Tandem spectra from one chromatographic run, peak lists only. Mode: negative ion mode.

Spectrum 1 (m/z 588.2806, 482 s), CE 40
[
• 112.9844  100
• 248.9604  43
• 316.9481  28
• 588.2794  25
• 180.9732  14
• 266.1062  8
• 249.1532  7
• 221.1192  6
• 225.1859  6
• 336.1458  6
• 275.9540  5
• 244.7504  4
• 78.9578  4
• 317.1414  4
• 204.1029  4
• 384.9353  4
• 59.0128  4
• 50.9807  3
]

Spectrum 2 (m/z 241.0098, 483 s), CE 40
[
• 104.9527  100
• 110.9746  52
• 220.9845  50
• 154.9916  31
• 241.0131  22
• 224.8255  20
• 157.0067  18
• 87.0887  16
]

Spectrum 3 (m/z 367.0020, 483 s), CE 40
[
• 199.1697  100
• 167.0104  9
• 78.9578  8
• 110.9839  6
• 185.0213  2
• 200.1731  2
• 326.9877  1
]

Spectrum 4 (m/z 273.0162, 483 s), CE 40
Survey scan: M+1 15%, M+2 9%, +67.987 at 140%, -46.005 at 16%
[
• 252.9895  100
• 221.2809  94
• 221.2566  78
• 232.9838  74
• 169.0073  50
• 204.9904  45
• 212.9972  42
]

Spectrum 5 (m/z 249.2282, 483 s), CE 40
[
• 79.9562  100
• 112.9843  32
• 217.7857  5
• 80.9639  3
]

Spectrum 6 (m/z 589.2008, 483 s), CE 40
[
• 112.9844  100
• 248.9597  46
• 316.9474  23
• 180.9720  17
• 225.1856  14
• 453.2270  11
• 249.1529  10
• 152.9948  6
• 317.1402  5
• 78.9579  5
• 267.2332  4
• 384.9368  3
• 315.6963  2
• 458.6593  2
• 117.1050  2
• 249.9641  2
• 78.9170  2
]

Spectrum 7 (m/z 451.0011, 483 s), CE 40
[
• 219.0135  100
• 253.2168  82
• 110.9739  30
• 78.9582  16
• 254.2207  15
• 393.1314  14
• 435.1328  14
• 70.1041  12
• 357.1012  11
]

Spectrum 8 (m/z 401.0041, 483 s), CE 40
[
• 112.9847  100
• 219.0077  98
• 224.8277  66
• 340.9839  54
• 380.9942  53
• 360.9935  48
• 384.2355  42
• 78.8739  37
• 218.9660  36
• 110.0743  29
]

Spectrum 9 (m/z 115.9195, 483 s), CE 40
[
• 115.9197  100
• 99.9246  33
• 100.9247  1
]

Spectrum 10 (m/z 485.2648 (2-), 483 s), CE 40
[
• 253.2172  100
• 78.9577  83
• 227.2019  77
• 152.9949  55
• 221.6973  43
• 221.6714  28
• 444.9994  18
• 300.9951  15
• 122.2927  14
• 170.1594  14
• 350.0702  14
• 101.8177  13
• 202.4156  13
• 75.7408  13
• 93.4069  13
• 97.2275  12
]

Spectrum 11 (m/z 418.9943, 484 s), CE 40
[
• 219.1268  100
• 219.1538  95
• 398.9980  43
• 269.8039  29
• 358.9933  27
• 88.8867  25
]

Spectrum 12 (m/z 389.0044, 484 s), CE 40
[
• 218.2693  100
• 116.9275  66
• 368.9924  29
• 206.8976  26
• 138.8900  19
• 153.9897  19
• 79.0803  18
]

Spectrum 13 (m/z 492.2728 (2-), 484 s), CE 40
[
• 219.0424  100
• 227.2007  52
• 267.2319  36
• 152.9940  35
• 424.2412  20
• 492.2727  16
• 338.6239  14
• 400.2375  13
• 172.1033  13
• 253.5664  13
• 78.9576  12
• 105.5519  11
]

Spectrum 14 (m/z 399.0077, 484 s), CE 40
[
• 378.9958  100
• 92.9277  91
• 78.9578  88
• 148.9180  71
• 190.9933  66
• 194.9236  65
• 338.9879  64
• 136.1241  54
• 358.9966  52
• 313.8518  47
• 369.3300  47
]

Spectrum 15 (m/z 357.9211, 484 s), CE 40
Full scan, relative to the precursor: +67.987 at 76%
[
• 219.3254  100
• 219.2989  45
• 240.0424  22
• 197.4938  20
• 73.4588  19
• 301.4209  18
• 222.8441  18
]

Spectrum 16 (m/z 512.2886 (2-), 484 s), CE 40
[
• 267.2328  100
• 512.2881  46
• 152.9947  35
• 78.9578  16
• 757.3446  9
• 268.2362  7
• 603.3397  5
• 196.0369  3
• 378.1684  3
• 560.2982  2
• 464.2790  2
• 267.2600  2
• 140.0105  2
• 758.3453  2
• 96.9682  1
• 292.0602  1
• 303.4597  1
• 694.6871  1
• 387.6754  1
• 214.0462  1
• 303.4285  1
]

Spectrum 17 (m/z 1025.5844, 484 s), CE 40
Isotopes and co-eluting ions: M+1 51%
[
• 152.9947  100
• 78.9578  73
• 267.2327  54
• 560.2989  31
• 1025.5854  30
• 217.8046  7
• 96.9684  7
• 421.2340  4
• 603.3430  3
• 150.9788  2
• 268.2352  2
• 140.0103  2
• 561.3031  2
• 196.0375  2
• 218.0219  2
• 171.0056  1
• 236.0325  1
• 113.9535  1
• 621.3497  1
• 217.8300  1
• 152.9643  1
]

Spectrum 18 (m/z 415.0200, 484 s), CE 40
[
• 353.0369  100
• 397.0982  51
• 278.9163  24
• 394.9839  18
• 155.1875  18
• 111.1321  18
]

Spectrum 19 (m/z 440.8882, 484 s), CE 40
[
• 219.2146  100
• 174.9549  72
• 304.9147  55
• 146.9598  55
• 219.1885  37
• 127.1421  20
• 141.9892  18
• 196.0792  17
• 158.1779  17
]

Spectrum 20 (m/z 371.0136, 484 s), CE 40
[
• 166.9232  100
• 331.0821  65
• 302.9851  65
• 206.9843  53
• 59.0753  50
• 121.0915  49
]

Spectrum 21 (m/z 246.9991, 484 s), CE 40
[
• 247.0012  100
• 110.9745  72
• 178.9916  46
• 116.9272  45
• 226.9937  40
• 150.9531  37
• 206.9863  37
• 178.9478  35
• 198.9991  22
• 224.8337  20
• 245.0030  14
• 200.8791  12
]

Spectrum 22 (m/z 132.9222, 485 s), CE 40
[
• 115.9195  100
• 132.9222  11
• 116.9196  7
• 117.9173  6
• 100.9323  3
• 115.9395  2
]

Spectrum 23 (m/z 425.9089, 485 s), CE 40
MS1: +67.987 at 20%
[
• 218.2095  100
• 218.1833  31
• 228.2042  26
• 112.9844  18
• 348.9454  14
• 332.2522  11
• 111.0403  10
]

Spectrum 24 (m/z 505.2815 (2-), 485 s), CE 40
[
• 218.4179  100
• 267.2336  31
• 253.2165  28
• 164.9260  27
• 152.9952  21
• 340.9817  19
• 300.9014  16
• 505.2886  15
• 484.9999  14
• 232.9143  12
• 78.9576  11
• 242.9448  10
• 444.9836  9
• 160.4422  9
• 112.9952  8
]

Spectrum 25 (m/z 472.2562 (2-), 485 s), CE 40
[
• 227.2013  100
• 218.9101  90
• 218.9375  50
• 152.9953  33
• 131.9436  23
• 843.0444  21
• 343.4654  19
• 511.9209  19
• 224.2426  18
• 146.2994  18
• 73.2094  18
• 309.4474  18
• 634.8795  18
• 167.9643  17
• 373.4023  17
• 146.5918  17
• 296.0263  16
• 109.8158  15
]

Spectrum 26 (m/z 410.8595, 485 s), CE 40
[
• 213.1854  100
• 78.9580  15
• 206.8969  10
• 274.8861  9
• 214.1896  8
• 196.0380  7
• 243.1962  7
• 140.0112  4
• 59.0128  4
• 138.9094  4
• 390.9913  3
• 55.9444  2
• 167.0096  2
• 117.8506  2
• 51.9525  2
• 177.2298  2
]

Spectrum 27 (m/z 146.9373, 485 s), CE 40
[
• 81.0930  100
• 83.2879  98
• 102.6939  97
• 80.9999  94
• 80.1428  86
]

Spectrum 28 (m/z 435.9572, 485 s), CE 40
[
• 267.2322  100
• 239.2012  77
• 268.2348  18
• 78.9579  17
• 199.1700  15
• 435.9596  10
• 311.9760  10
• 110.9840  7
• 167.0108  7
• 267.1992  6
• 346.9197  5
• 79.9564  5
• 140.0119  4
• 248.7542  4
]

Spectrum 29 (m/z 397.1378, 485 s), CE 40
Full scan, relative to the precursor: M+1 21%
[
• 397.1385  100
• 167.0866  25
• 217.7975  14
• 381.1070  10
• 192.9281  7
• 90.9321  7
• 78.9578  3
• 353.0356  3
• 229.0423  3
• 146.9226  3
• 336.9890  2
• 115.9201  2
• 367.0883  2
• 328.9812  1
• 112.9840  1
• 356.9884  1
• 376.9926  1
• 102.9319  1
• 235.0640  1
• 74.0286  1
]

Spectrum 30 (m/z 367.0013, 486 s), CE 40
[
• 199.1696  100
• 218.1137  16
• 167.0106  8
• 78.9579  8
• 110.9841  8
• 218.1404  5
• 199.1484  4
• 326.9851  3
• 346.9949  3
• 295.6807  2
• 64.9396  2
• 341.1104  2
• 178.9915  2
• 140.1743  2
• 75.0728  2
]

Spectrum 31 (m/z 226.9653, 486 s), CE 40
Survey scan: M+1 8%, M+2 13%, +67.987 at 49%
[
• 158.9775  100
• 130.9824  80
• 218.1146  33
• 114.9873  15
• 102.9876  13
• 86.9927  12
• 142.9917  10
• 70.9978  8
• 162.9983  8
• 92.9946  6
• 206.9863  5
• 207.0068  4
• 178.9906  4
]

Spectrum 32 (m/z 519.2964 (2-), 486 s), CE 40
[
• 267.2328  100
• 152.9947  41
• 519.2979  40
• 78.9577  22
• 218.6947  20
• 771.3575  13
• 268.2361  7
• 134.0462  6
• 281.2482  5
• 267.2654  5
• 314.9879  4
• 617.3630  3
• 295.2631  3
• 349.1170  3
• 110.9753  3
• 192.9895  3
• 96.9685  3
• 87.1535  2
• 390.9867  2
• 253.2163  2
• 469.8862  2
• 226.4873  2
• 313.4266  2
• 121.1489  2
• 118.2022  2
• 218.4774  2
• 120.0101  2
]

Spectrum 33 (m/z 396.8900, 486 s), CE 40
[
• 167.0867  100
• 218.1941  60
• 90.9322  41
• 192.9277  35
• 146.9225  30
• 381.1084  26
• 78.9577  17
• 218.2203  16
• 199.1688  12
• 229.0443  10
• 115.9194  9
• 290.9834  8
• 292.0930  8
• 353.0375  8
• 367.0935  7
]

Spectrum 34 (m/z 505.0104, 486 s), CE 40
[
• 267.2341  100
• 164.9263  89
• 239.2004  86
• 253.2169  74
• 152.9952  72
• 219.9438  51
• 268.2358  48
• 78.9575  40
]

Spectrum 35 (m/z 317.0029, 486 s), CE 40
[
• 112.9845  100
• 249.1526  23
• 180.9721  9
• 79.9561  7
• 248.9597  2
• 220.2162  2
• 113.9878  1
• 250.1560  1
]

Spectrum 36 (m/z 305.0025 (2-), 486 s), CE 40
[
• 174.9551  100
• 146.9604  61
• 219.3853  27
• 264.9901  16
• 216.9893  8
• 154.9912  8
• 284.9944  7
• 244.9828  7
• 220.9831  6
• 118.9648  6
• 598.5273  6
• 56.4491  5
• 224.9965  5
• 529.8483  5
• 186.7411  5
• 234.6111  5
• 180.2130  5
• 303.4471  5
• 67.0765  5
• 65.9594  5
• 116.2746  4
• 185.1890  4
• 68.3276  4
• 71.0269  4
]

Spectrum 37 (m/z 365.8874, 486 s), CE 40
[
• 297.1530  100
• 199.1700  43
• 183.0105  39
• 103.9191  26
• 224.8261  24
• 87.9240  21
• 298.1550  19
• 270.8413  16
• 243.9890  12
]

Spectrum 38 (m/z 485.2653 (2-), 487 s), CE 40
[
• 227.2014  100
• 253.2172  86
• 78.9578  76
• 219.7080  68
• 152.9951  57
• 485.2611  38
• 219.6826  27
• 465.0090  21
• 256.8440  14
• 303.4556  14
• 340.9824  14
• 324.8039  13
• 148.1033  13
• 109.2042  13
• 444.9948  13
• 84.0794  12
• 192.0577  12
• 219.4859  12
• 171.0635  12
• 128.3079  12
• 623.0422  12
• 247.0323  12
]

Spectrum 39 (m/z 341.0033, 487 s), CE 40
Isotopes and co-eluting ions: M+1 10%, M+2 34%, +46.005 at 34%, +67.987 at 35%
[
• 78.9577  100
• 216.9880  44
• 236.9951  30
• 300.9899  28
• 320.9955  22
• 205.1573  21
• 280.9846  20
• 135.9379  14
• 103.8636  14
• 138.1718  14
]

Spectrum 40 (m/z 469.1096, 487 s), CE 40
[
• 265.1474  100
• 96.9587  44
• 112.9844  21
• 305.0005  12
• 354.7365  10
• 212.2298  10
]

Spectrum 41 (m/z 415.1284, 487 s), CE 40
[
• 415.1279  100
• 185.0773  43
• 224.8371  11
• 78.9579  10
• 218.8585  9
• 224.8144  8
• 218.8943  7
• 226.0832  5
]

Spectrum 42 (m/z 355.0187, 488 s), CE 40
[
• 218.8042  100
• 218.8316  90
• 314.9867  50
• 210.9985  30
• 334.9893  28
• 324.8506  25
• 274.9921  25
• 228.9901  24
• 108.9183  23
• 317.0843  23
• 231.0046  22
• 61.0714  19
]

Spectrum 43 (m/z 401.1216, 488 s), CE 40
[
• 265.1479  100
• 96.9589  41
• 333.1368  16
• 220.8833  13
• 340.9862  12
• 112.9845  12
• 220.9089  11
• 380.9893  6
• 328.8409  6
• 112.9550  6
• 126.0791  6
• 360.9924  5
• 181.2324  5
• 196.9218  4
• 153.0294  4
• 185.8750  4
]

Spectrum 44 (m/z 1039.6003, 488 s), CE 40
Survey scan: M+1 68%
[
• 78.9578  100
• 152.9947  90
• 267.2325  56
• 1007.5743  40
• 218.0107  23
• 218.0372  10
• 96.9681  10
• 1008.5822  8
• 1039.6145  6
• 281.2484  5
• 280.8140  3
• 150.8634  3
• 94.8621  3
]

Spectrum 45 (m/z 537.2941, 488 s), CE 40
[
• 265.1484  100
• 152.9946  58
• 227.2016  57
• 537.2994  41
• 96.9587  37
• 333.1349  32
• 112.9845  29
• 78.9582  17
• 352.9834  9
]

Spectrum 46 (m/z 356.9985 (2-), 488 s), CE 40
[
• 356.9932  100
• 316.9811  56
• 219.4976  53
• 336.9929  51
• 224.8255  47
• 174.9554  39
• 531.4935  38
• 381.6651  37
• 296.9970  37
• 277.2256  36
• 128.9949  34
• 288.9386  34
• 51.3166  31
• 551.1468  30
• 66.7083  30
• 200.8032  29
• 219.4562  29
• 219.4165  28
]

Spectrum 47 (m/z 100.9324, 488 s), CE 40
[
• 100.9324  100
• 85.9996  5
• 66.9311  1
]

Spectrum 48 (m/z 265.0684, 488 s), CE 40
[
• 96.9591  100
• 79.9561  2
• 218.1994  1
]

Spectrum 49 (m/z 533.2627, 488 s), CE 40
[
• 152.9945  100
• 225.1842  95
• 533.2668  72
• 78.9578  34
• 526.4422  26
• 457.0790  24
• 287.9705  23
• 117.0273  23
• 457.8200  22
• 493.3051  22
• 181.9999  19
]

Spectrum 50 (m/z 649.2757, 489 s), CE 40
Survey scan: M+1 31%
[
• 218.2717  100
• 78.9578  68
• 152.9950  40
• 649.2725  23
• 171.0055  22
• 60.9700  11
• 80.0410  10
• 98.0191  9
• 77.0330  8
]

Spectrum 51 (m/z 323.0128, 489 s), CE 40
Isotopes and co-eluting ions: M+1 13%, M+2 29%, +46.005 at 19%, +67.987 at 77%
[
• 265.1477  100
• 96.9590  51
• 302.9874  51
• 178.9918  29
• 262.9938  23
• 219.0054  22
• 198.9976  20
• 299.2050  17
• 234.9987  15
• 100.9937  14
• 277.1677  13
]

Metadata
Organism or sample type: Edwardsiella tarda
Instrument: Agilent 6470A
Preparation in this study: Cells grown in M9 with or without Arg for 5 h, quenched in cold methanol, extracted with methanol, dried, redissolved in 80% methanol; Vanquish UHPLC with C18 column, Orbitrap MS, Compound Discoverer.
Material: Bacterial cells
Strain: ATCC 15947
Time: 5 h
Treatment: exogenous L-arginine
Medium: M9 minimal medium
Title: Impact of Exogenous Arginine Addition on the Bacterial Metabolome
